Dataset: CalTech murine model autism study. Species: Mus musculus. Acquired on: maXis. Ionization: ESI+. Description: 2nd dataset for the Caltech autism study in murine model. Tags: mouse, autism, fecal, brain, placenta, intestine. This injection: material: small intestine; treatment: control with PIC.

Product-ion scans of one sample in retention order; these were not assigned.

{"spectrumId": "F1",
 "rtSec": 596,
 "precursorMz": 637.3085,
 "mz": [637.3035, 602.5079, 587.9170, 583.1751, 582.2535, 581.2349, 581.1351, 525.1761, 494.4447, 485.0220, 475.7241, 471.3057, 469.1332, 421.4550, 408.0809, 393.0905, 389.3099, 378.7992, 342.0829, 337.0285, 322.9913, 314.9187, 260.9955, 225.1341, 184.0730, 147.1153, 138.0540, 87.1002],
 "intensity": [100, 11, 7, 8, 14, 57, 10, 19, 8, 9, 6, 6, 8, 6, 6, 35, 8, 11, 7, 32, 8, 7, 7, 8, 8, 7, 6, 6]}

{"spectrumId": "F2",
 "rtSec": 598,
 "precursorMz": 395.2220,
 "mz": [395.2256, 373.2077, 372.2064, 368.1972, 367.1938, 356.1908, 354.2046, 353.2878, 350.2000, 349.1849, 332.1595, 331.1833, 317.0551, 301.1234, 275.0976, 261.9377, 219.0506, 214.0502, 203.0232, 191.0125, 189.0074, 184.9918, 184.0751, 183.0555, 176.9894, 174.9912, 160.0086, 157.0173],
 "intensity": [25, 19, 75, 24, 100, 16, 17, 13, 20, 33, 14, 28, 16, 15, 14, 15, 14, 13, 13, 14, 56, 19, 16, 14, 16, 37, 17, 25]}

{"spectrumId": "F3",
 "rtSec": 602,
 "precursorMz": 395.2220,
 "mz": [393.2991, 374.2029, 373.2090, 372.2062, 370.2055, 369.1975, 368.1985, 367.2012, 351.1888, 349.1893, 331.1789, 314.1712, 217.0415, 209.0804, 203.0246, 191.0241, 191.0016, 189.0083, 185.0147, 181.0496, 177.0089, 174.9897, 173.0974, 157.0157, 145.0190, 140.8983, 131.0021, 116.9726],
 "intensity": [52, 36, 17, 100, 13, 35, 29, 100, 10, 76, 40, 13, 11, 13, 20, 30, 19, 33, 16, 12, 39, 36, 10, 18, 11, 11, 19, 13]}

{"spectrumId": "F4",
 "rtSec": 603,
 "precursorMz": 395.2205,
 "mz": [395.2250, 393.3089, 390.2133, 374.2018, 373.1976, 372.2046, 369.1950, 367.1995, 354.2038, 349.1923, 331.1711, 227.0637, 202.0011, 199.0307, 193.1581, 191.0220, 190.9986, 189.0078, 179.0074, 177.0051, 174.9931, 173.0124, 159.0009, 157.0106, 149.1179, 145.0161, 140.9936, 139.9997],
 "intensity": [16, 14, 12, 42, 26, 100, 14, 87, 17, 47, 38, 11, 11, 10, 11, 16, 15, 30, 10, 11, 40, 14, 12, 13, 10, 20, 12, 10]}

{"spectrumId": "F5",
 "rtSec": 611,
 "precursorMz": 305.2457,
 "mz": [305.2477, 303.1995, 303.1310, 294.9134, 280.9031, 232.8837, 231.1693, 220.9075, 203.2237, 198.2231, 163.9275, 113.0567],
 "intensity": [100, 6, 6, 15, 5, 6, 6, 8, 11, 6, 6, 6]}

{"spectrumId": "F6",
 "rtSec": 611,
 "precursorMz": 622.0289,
 "mz": [622.0298, 619.4448, 619.3516, 540.0057, 522.9408, 477.9936, 475.9885, 455.9778, 415.9789, 413.9830, 357.1915, 355.1907, 351.9746, 341.2066, 339.1809, 337.1683, 329.9782, 291.2245, 262.2006, 261.0878, 255.1248, 248.9176, 233.1716, 232.9238, 185.0170, 175.1332, 170.1274, 117.0911],
 "intensity": [100, 3, 4, 7, 2, 3, 3, 3, 2, 3, 5, 4, 3, 2, 3, 3, 2, 4, 4, 2, 3, 4, 4, 3, 3, 5, 2, 11]}

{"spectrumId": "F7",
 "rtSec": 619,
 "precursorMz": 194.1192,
 "mz": [194.1171, 176.0718, 167.0628, 166.9843, 153.9572, 135.0423],
 "intensity": [100, 10, 9, 5, 15, 32]}

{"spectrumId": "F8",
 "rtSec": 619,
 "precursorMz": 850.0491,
 "mz": [850.0475, 832.3559, 831.4971, 808.9947, 807.9994, 807.9164, 762.8223, 759.8395, 690.2975, 687.9849, 675.9719, 675.8885, 669.2755, 543.9608, 511.2685, 495.3128, 435.2992, 432.9253, 395.4110, 386.2794, 385.2844, 339.2020, 271.9419, 259.0129, 257.9502, 245.9212, 184.0725, 85.8660],
 "intensity": [28, 4, 5, 15, 100, 6, 5, 3, 4, 5, 16, 5, 4, 12, 5, 4, 4, 4, 3, 5, 3, 7, 4, 4, 4, 3, 6, 4]}

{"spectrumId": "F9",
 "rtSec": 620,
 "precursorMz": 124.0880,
 "mz": [124.0873, 116.9681, 115.9643],
 "intensity": [100, 9, 7]}

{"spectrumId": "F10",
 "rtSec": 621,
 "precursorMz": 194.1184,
 "mz": [194.1149, 176.0758, 171.9519, 168.9845, 159.0197, 135.0427],
 "intensity": [100, 7, 7, 11, 11, 16]}

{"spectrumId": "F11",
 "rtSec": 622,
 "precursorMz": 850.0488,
 "mz": [850.0454, 847.6205, 846.5512, 808.9121, 808.0019, 807.8934, 806.0784, 770.9396, 707.7872, 693.9866, 675.9810, 654.6744, 554.3293, 492.3440, 492.1847, 464.0904, 351.0100, 343.9950, 299.9300, 238.9536, 237.9726, 203.1199, 185.9479, 185.0751, 184.0732, 175.9877, 119.0823, 117.0678],
 "intensity": [38, 6, 6, 6, 100, 9, 8, 5, 6, 9, 9, 6, 6, 7, 6, 9, 5, 6, 9, 7, 5, 6, 7, 7, 23, 6, 6, 6]}

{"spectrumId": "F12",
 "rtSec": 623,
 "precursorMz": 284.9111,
 "mz": [283.1117, 280.9007, 279.9053, 267.8182, 262.8807, 261.8922, 260.8936, 245.8680, 243.8683, 243.2461, 240.8733, 238.8827, 233.8951, 228.8925, 227.2078, 218.8753, 210.8819, 202.8694, 195.1569, 195.0920, 149.1302, 139.9881, 139.1111, 135.1164, 121.9885, 111.1200, 111.0790, 83.0845],
 "intensity": [37, 100, 27, 31, 29, 33, 21, 30, 31, 24, 39, 31, 54, 74, 44, 21, 87, 51, 39, 37, 34, 39, 34, 83, 29, 47, 44, 31]}

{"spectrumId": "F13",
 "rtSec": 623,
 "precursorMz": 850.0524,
 "mz": [850.0509, 812.1867, 809.0046, 808.0017, 675.9825, 627.5630, 588.8430, 573.6413, 563.9829, 523.9757, 453.0414, 451.9533, 447.3437, 444.3082, 385.2681, 372.9733, 342.3169, 318.9313, 303.2412, 301.9164, 283.0132, 250.9408, 248.9507, 245.9360, 184.0721, 133.9723, 115.9628, 107.9141],
 "intensity": [29, 5, 13, 100, 14, 5, 5, 4, 5, 5, 5, 6, 5, 7, 6, 5, 5, 5, 5, 5, 4, 5, 5, 7, 12, 5, 5, 5]}

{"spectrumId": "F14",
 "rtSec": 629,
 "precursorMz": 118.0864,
 "mz": [118.0856, 76.9341],
 "intensity": [100, 2]}

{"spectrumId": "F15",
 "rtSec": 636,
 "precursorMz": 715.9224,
 "mz": [689.9905, 575.3644, 539.5206, 520.5118, 504.5236, 490.1248, 479.7951, 468.6923, 437.2591, 413.2714, 411.3817, 384.7458, 286.8496, 283.2801, 282.2814, 282.2534, 264.2722, 260.1706, 235.0313, 204.0863, 187.0781, 185.0757, 184.0730, 163.1129, 121.0293, 104.1068, 87.0401, 83.0489],
 "intensity": [14, 11, 16, 10, 10, 10, 10, 11, 13, 11, 12, 12, 13, 10, 19, 14, 36, 14, 10, 64, 15, 16, 100, 10, 10, 10, 10, 10]}

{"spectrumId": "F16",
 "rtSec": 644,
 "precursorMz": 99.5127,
 "mz": [97.0113, 84.0931, 74.9375],
 "intensity": [100, 23, 21]}

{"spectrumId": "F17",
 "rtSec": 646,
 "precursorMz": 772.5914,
 "mz": [772.5807, 770.5667, 769.6050, 769.5630, 629.5503, 628.5347, 627.5295, 337.2860, 264.2682, 204.0895, 186.1163, 186.0753, 184.0748, 184.0428, 124.9982],
 "intensity": [26, 6, 6, 5, 3, 3, 3, 4, 6, 3, 3, 4, 100, 5, 6]}

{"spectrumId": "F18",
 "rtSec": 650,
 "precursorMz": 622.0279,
 "mz": [622.0298, 620.3654, 620.3197, 619.3679, 602.0205, 573.3585, 558.0178, 541.9990, 540.0031, 538.0055, 478.0062, 457.9861, 434.7770, 415.9739, 413.9737, 393.9632, 352.9593, 349.9684, 333.1640, 331.9542, 287.9533, 249.9651, 249.9322, 229.9234, 210.9204, 209.1026, 204.9727, 97.0692],
 "intensity": [100, 4, 4, 10, 4, 4, 6, 4, 9, 3, 5, 6, 3, 4, 7, 4, 3, 3, 3, 12, 4, 5, 4, 3, 3, 3, 4, 3]}

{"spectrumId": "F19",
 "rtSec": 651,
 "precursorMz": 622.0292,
 "mz": [622.0277, 620.3796, 619.3679, 618.8558, 601.8159, 573.3496, 573.2100, 558.0066, 540.0130, 492.9791, 477.9904, 475.9934, 413.9646, 397.3744, 393.9710, 373.9583, 331.9571, 330.9918, 330.9605, 290.9272, 284.8523, 283.9473, 247.9306, 246.9239, 243.9429, 239.1532, 199.0383, 118.0858],
 "intensity": [100, 3, 4, 3, 3, 3, 3, 3, 3, 2, 6, 11, 2, 4, 5, 3, 3, 3, 3, 6, 2, 3, 3, 3, 4, 2, 3, 3]}

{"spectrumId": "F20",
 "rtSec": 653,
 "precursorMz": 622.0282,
 "mz": [622.0319, 620.3438, 619.3695, 619.2948, 564.0730, 559.0457, 558.0139, 540.0059, 477.9944, 475.9985, 457.9818, 393.9619, 373.7973, 355.2365, 349.9128, 331.9561, 319.9946, 287.9526, 282.9556, 274.9317, 269.9325, 248.9145, 247.9322, 245.9362, 245.9116, 243.9432, 171.0704, 171.0320],
 "intensity": [100, 3, 14, 3, 3, 3, 3, 7, 3, 6, 3, 6, 3, 3, 4, 8, 3, 5, 4, 3, 5, 3, 5, 5, 3, 6, 3, 3]}

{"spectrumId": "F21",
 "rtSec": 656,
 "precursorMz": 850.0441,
 "mz": [850.0380, 847.6180, 846.5714, 828.5511, 808.9964, 808.0073, 806.8740, 721.9527, 693.9911, 675.9742, 583.9739, 563.9630, 543.9585, 479.7322, 473.3599, 471.9627, 399.3389, 372.0931, 338.9299, 323.1610, 319.9477, 248.9165, 229.1689, 221.0714, 185.0641, 184.0771, 184.0543, 87.0413],
 "intensity": [37, 6, 7, 5, 21, 100, 6, 5, 8, 13, 7, 5, 9, 5, 5, 5, 7, 4, 4, 4, 5, 5, 4, 14, 6, 22, 6, 9]}

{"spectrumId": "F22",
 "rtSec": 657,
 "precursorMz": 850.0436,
 "mz": [850.0450, 848.5279, 847.6246, 847.5350, 809.0024, 808.0012, 807.8846, 807.8202, 796.5916, 676.2690, 675.9716, 567.0533, 510.1596, 501.0051, 471.9669, 452.9373, 451.9555, 435.5291, 367.3193, 365.3400, 358.9797, 289.9480, 245.9388, 221.0717, 210.9200, 184.0727, 173.9982, 166.1291],
 "intensity": [25, 7, 4, 5, 12, 100, 6, 8, 4, 5, 14, 4, 4, 4, 7, 4, 4, 4, 4, 6, 5, 5, 6, 15, 5, 11, 6, 4]}

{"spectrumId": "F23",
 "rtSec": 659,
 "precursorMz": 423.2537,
 "mz": [400.2423, 397.2252, 395.2278, 379.2107, 378.2176, 377.2202, 359.2093, 341.2020, 258.1131, 257.1071, 237.0897, 203.0250, 202.0322, 199.0292, 199.0099, 197.0704, 191.0171, 189.0042, 183.0450, 181.0501, 179.0396, 177.0126, 176.9921, 174.9904, 170.9944, 169.0362, 168.0336, 130.9988],
 "intensity": [49, 17, 100, 21, 14, 52, 34, 14, 14, 13, 12, 39, 13, 14, 12, 23, 18, 34, 19, 13, 16, 19, 19, 51, 17, 22, 17, 19]}

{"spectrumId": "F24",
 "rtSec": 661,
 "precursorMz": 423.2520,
 "mz": [421.7501, 421.2352, 418.2344, 401.2437, 400.2366, 397.2302, 395.2330, 382.2642, 377.2228, 359.2169, 343.2033, 341.6716, 337.2010, 299.1648, 211.1017, 207.0665, 205.0168, 189.0038, 185.0298, 181.0514, 174.9898, 173.0082, 159.9812, 156.9868, 153.9828, 142.9801, 140.9840, 118.9694],
 "intensity": [13, 19, 14, 24, 56, 47, 100, 12, 76, 15, 13, 14, 12, 15, 15, 13, 17, 18, 13, 12, 41, 19, 13, 13, 12, 19, 20, 12]}

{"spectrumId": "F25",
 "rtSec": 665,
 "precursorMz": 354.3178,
 "mz": [343.7919, 333.8422, 332.3075, 331.3734, 331.3010, 314.2885, 313.2913, 312.3232, 312.2878, 308.2810, 278.1712, 271.2446, 264.2698, 234.1877, 188.0714, 185.0776, 184.0746, 155.1793, 151.9433, 151.0734, 149.1029, 124.9930, 124.1198, 117.0730, 113.0756, 109.0506, 107.0510, 93.0382],
 "intensity": [15, 13, 50, 8, 100, 9, 29, 18, 12, 14, 7, 8, 22, 10, 11, 14, 54, 7, 8, 10, 7, 9, 9, 11, 8, 8, 17, 9]}

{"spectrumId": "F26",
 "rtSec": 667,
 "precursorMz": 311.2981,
 "mz": [309.3060, 309.2140, 309.1062, 293.2803, 289.9008, 282.0220, 275.2798, 275.1056, 274.0829, 271.2860, 270.2788, 268.2970, 200.1505, 165.0923, 163.1474, 149.1361, 139.1093, 135.1181, 111.1149, 99.1161, 97.0522, 93.0668, 85.1031],
 "intensity": [68, 52, 42, 66, 64, 70, 44, 40, 34, 28, 100, 52, 40, 66, 30, 56, 44, 60, 60, 60, 48, 38, 58]}

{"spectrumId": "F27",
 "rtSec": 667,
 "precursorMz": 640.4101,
 "mz": [640.4124, 638.4272, 637.9361, 637.4163, 630.9231, 620.6436, 620.2458, 617.4056, 607.1744, 604.4081, 597.4210, 594.0941, 578.3476, 538.6729, 433.3100, 416.8278, 401.0683, 316.7071, 315.9158, 280.8766, 231.2643, 187.0528, 122.0174, 87.0446],
 "intensity": [100, 7, 14, 4, 2, 2, 2, 3, 2, 2, 2, 2, 3, 2, 3, 2, 3, 2, 3, 2, 3, 3, 3, 7]}

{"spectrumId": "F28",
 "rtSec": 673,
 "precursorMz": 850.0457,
 "mz": [850.0359, 847.5562, 846.5615, 845.6019, 811.2596, 808.9991, 808.0022, 807.8896, 675.9810, 655.9867, 649.6262, 543.9543, 474.1630, 457.2987, 371.2515, 313.2610, 281.1469, 277.0482, 269.0119, 262.0300, 221.0696, 203.1067, 193.9893, 185.9531, 184.0733, 120.9643, 89.0917, 82.0784],
 "intensity": [22, 5, 5, 5, 5, 30, 100, 9, 14, 8, 6, 6, 5, 5, 6, 5, 5, 7, 5, 5, 6, 5, 6, 5, 28, 7, 5, 6]}

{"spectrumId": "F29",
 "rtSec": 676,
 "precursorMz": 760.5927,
 "mz": [760.5865, 758.5850, 618.5869, 617.5843, 185.0755, 184.0741, 86.0975],
 "intensity": [15, 9, 4, 10, 5, 100, 3]}

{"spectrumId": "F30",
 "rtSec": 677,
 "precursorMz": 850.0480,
 "mz": [850.0419, 847.6044, 847.1263, 846.5947, 846.5037, 809.0008, 808.0002, 755.4684, 675.9749, 655.9731, 627.5718, 603.5281, 564.2225, 499.1785, 478.3298, 423.4341, 383.9455, 325.0100, 319.9333, 268.0081, 221.0741, 184.0718, 175.1295, 154.9981, 144.0582, 131.0849, 115.9647, 87.0424],
 "intensity": [49, 6, 6, 10, 7, 19, 100, 5, 8, 8, 5, 5, 5, 7, 4, 6, 5, 5, 8, 6, 5, 45, 5, 5, 5, 5, 5, 7]}
